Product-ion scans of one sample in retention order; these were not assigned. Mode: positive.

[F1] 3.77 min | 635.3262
163.1111 35
215.1378 33
219.1733 47
223.0583 14
241.1948 45
297.1238 25
335.1806 30
467.1320 48
523.1994 192
579.2509 126
579.2761 131
579.3084 8
633.2545 16
635.3182 999

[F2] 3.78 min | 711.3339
59.0622 78
266.9830 60
353.2336 91
413.2437 14
413.2594 103
413.2773 56
563.2187 49
651.1157 71
651.1427 53
651.3300 230
711.3354 999

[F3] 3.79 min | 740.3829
88.1135 570
350.3416 108
381.2935 723
381.3140 37
382.2839 262
382.3058 393
382.3209 262
634.1552 145
654.3863 196
680.4122 150
699.2133 101
699.2480 659
740.3733 999

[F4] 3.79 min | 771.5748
413.2642 999
771.5835 110

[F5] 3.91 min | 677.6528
319.1878 40
337.1978 62
342.3340 999
342.3546 93
558.1783 60
617.1813 658
617.4324 217
617.4473 111
677.6578 154

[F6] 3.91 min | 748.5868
358.3070 117
413.2655 999
748.5879 210

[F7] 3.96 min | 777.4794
179.1056 74
217.1578 57
219.1741 394
468.2144 67
524.2742 212
597.4088 53
616.1835 51
630.3027 49
648.3318 376
671.3848 64
673.4216 64
686.3795 54
704.3846 177
715.3615 66
717.3292 74
717.3682 107
717.3991 69
742.4211 115
759.5151 130
760.4720 65
760.5655 68
777.4823 999

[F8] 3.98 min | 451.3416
59.0632 999
60.0651 523
60.0821 247
175.0139 152
234.8957 176
392.2813 76
416.3501 234
434.3055 239

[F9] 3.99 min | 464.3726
74.0979 629
88.1131 58
117.0760 32
149.0243 101
149.0442 85
165.0924 75
170.2132 25
171.1347 51
181.0195 70
223.0609 75
391.2826 135
429.0916 67
429.2583 40
429.3621 105
429.3762 27
429.3958 40
431.0644 41
431.0941 91
447.1177 138
447.3490 28
447.3778 124
464.3774 999

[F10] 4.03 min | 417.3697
117.0098 231
147.0219 182
147.0769 294
147.1209 182
148.9008 252
190.9078 315
208.9592 382
225.0645 171
234.8866 175
243.1160 178
300.1788 395
353.3310 429
357.0456 216
358.3028 378
361.0893 406
361.1134 217
382.2232 223
387.1589 281
399.0091 228
400.2560 999
400.3295 514
400.3512 728

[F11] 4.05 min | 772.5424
184.0726 260
710.4091 38
754.5380 809
755.5729 48
772.5455 999

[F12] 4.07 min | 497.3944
59.0625 247
89.0593 19
107.0831 63
133.0894 47
283.1736 68
284.1791 68
335.1188 149
497.4008 999

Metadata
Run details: run type: pooled QC; method: reversed phase LC-QTOF
Study: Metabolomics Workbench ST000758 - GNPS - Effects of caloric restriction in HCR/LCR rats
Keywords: Metabolomics Workbench, ST000758, MS analysis
Accession: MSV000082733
